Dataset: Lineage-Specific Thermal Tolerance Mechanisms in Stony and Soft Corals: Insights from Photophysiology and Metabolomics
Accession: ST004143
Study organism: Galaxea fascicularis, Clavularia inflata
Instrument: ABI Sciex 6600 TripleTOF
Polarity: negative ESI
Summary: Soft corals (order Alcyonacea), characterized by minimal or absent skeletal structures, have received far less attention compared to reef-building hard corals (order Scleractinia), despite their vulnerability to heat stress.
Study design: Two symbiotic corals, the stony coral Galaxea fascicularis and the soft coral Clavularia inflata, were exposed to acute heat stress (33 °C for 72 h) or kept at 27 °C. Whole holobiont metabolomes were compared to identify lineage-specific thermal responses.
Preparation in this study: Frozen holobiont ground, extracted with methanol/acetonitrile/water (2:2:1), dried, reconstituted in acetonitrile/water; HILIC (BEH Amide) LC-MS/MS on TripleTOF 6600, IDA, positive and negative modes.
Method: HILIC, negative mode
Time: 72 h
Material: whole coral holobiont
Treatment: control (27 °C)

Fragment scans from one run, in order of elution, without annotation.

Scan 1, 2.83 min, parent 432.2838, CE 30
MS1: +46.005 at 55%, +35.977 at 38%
peak 256.758 100

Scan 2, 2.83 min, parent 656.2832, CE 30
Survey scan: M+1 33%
peak 92.928 23
peak 94.925 76
peak 146.866 29
peak 434.501 100

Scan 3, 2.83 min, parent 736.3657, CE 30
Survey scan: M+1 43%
peak 92.928 60
peak 409.294 11
peak 409.317 11
peak 628.392 28
peak 628.427 100
peak 628.466 14
peak 662.397 7
peak 662.433 42
peak 686.393 22

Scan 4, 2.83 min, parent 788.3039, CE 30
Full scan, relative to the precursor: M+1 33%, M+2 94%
peak 130.892 37
peak 144.870 71
peak 738.317 93
peak 738.331 37
peak 750.207 100
peak 752.209 38

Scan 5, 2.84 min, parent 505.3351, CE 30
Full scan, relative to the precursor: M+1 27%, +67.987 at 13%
peak 237.060 4
peak 403.244 11
peak 505.335 100

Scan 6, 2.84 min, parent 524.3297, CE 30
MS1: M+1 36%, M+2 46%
peak 218.106 4
peak 255.224 31
peak 255.231 26
peak 429.294 6
peak 464.314 32
peak 474.333 100
peak 474.359 39

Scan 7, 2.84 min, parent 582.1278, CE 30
peak 129.009 22
peak 172.999 33
peak 508.343 100

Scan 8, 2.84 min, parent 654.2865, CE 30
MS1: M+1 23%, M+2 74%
peak 92.928 81
peak 130.890 17
peak 144.865 6
peak 604.289 100
peak 618.147 57
peak 618.178 76
peak 618.232 25

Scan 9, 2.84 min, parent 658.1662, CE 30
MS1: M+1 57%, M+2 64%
peak 518.180 6
peak 520.185 5
peak 546.173 18
peak 563.172 5
peak 578.196 16
peak 590.167 17
peak 590.193 2
peak 622.190 13
peak 622.240 3
peak 658.166 100

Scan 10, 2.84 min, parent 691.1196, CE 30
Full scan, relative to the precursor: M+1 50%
peak 128.895 13
peak 604.281 19
peak 605.286 62
peak 605.315 41
peak 609.168 22
peak 653.152 10
peak 653.162 20
peak 655.151 65
peak 655.186 15
peak 691.128 100

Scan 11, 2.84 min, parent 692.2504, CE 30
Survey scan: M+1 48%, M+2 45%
peak 130.891 41
peak 604.263 12
peak 604.296 86
peak 606.254 8
peak 606.292 100
peak 640.251 12
peak 642.255 12
peak 642.275 12
peak 654.160 68
peak 656.153 32

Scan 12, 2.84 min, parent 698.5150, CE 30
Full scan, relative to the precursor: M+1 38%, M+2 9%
peak 146.869 1
peak 483.403 1
peak 648.419 2
peak 698.522 100

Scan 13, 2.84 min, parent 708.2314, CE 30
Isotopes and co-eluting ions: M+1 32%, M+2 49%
peak 146.865 100
peak 620.247 95
peak 622.277 32
peak 656.216 22
peak 656.237 43
peak 658.235 81
peak 658.256 43
peak 698.533 22

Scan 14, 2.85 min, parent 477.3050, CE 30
peak 375.231 37
peak 393.237 57
peak 436.290 40
peak 441.313 100

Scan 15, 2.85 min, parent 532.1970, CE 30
peak 197.957 5
peak 224.081 9
peak 255.233 50
peak 480.287 8
peak 480.310 69
peak 482.295 17
peak 482.313 4
peak 494.220 100
peak 496.223 92
peak 496.255 17

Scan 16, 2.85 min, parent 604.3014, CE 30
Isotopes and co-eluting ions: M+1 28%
peak 283.248 71
peak 327.225 40
peak 327.238 24
peak 329.238 97
peak 462.980 48
peak 510.203 30
peak 552.286 42
peak 552.316 47
peak 554.326 100
peak 568.267 32

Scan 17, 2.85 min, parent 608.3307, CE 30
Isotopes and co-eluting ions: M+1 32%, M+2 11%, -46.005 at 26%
peak 218.098 11
peak 331.259 63
peak 332.263 11
peak 333.262 14
peak 333.270 35
peak 556.316 9
peak 556.357 68
peak 558.336 41
peak 558.353 14
peak 558.438 100

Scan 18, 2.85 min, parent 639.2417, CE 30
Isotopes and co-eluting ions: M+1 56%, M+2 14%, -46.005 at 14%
peak 148.871 1
peak 639.242 100

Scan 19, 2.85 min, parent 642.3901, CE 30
peak 124.019 19
peak 142.972 16
peak 143.075 49
peak 148.859 8
peak 410.992 21
peak 592.367 58
peak 592.390 100
peak 592.416 54
peak 604.286 25
peak 606.279 46

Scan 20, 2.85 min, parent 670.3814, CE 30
peak 620.213 6
peak 620.358 6
peak 620.389 100

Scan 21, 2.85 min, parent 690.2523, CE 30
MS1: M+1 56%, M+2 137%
peak 128.893 16
peak 604.287 100
peak 604.337 13
peak 631.098 6
peak 654.155 9
peak 654.181 6

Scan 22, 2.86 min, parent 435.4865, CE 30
peak 87.973 7
peak 123.949 40
peak 140.974 71
peak 140.981 19
peak 193.978 100
peak 195.982 78
peak 248.978 38
peak 301.970 28

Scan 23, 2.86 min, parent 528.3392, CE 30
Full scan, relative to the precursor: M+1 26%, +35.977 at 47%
peak 134.076 28
peak 253.212 9
peak 331.261 32
peak 349.274 100

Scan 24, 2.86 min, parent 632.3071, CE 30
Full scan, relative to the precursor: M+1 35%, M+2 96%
peak 283.242 10
peak 327.234 53
peak 501.274 6
peak 546.341 100

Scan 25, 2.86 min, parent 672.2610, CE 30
peak 110.898 100
peak 546.321 44
peak 546.346 59
peak 620.400 32
peak 634.160 32

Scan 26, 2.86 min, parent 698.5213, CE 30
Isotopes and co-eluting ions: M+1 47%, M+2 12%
peak 130.887 1
peak 648.424 1
peak 698.529 100

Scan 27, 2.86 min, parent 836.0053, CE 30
peak 498.339 48
peak 516.698 33
peak 533.661 100
peak 551.338 17
peak 690.495 95

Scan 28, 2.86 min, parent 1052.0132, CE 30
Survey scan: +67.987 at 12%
peak 125.946 30
peak 766.014 100

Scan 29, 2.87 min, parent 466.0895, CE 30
peak 130.091 5
peak 242.187 5
peak 279.101 4
peak 343.224 7
peak 368.257 14
peak 400.254 42
peak 430.258 100
peak 430.286 5

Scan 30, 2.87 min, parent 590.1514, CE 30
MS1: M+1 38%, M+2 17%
peak 198.025 17
peak 242.091 45
peak 277.038 21
peak 323.085 59
peak 340.060 76
peak 340.072 15
peak 340.093 15
peak 465.108 44
peak 590.148 100
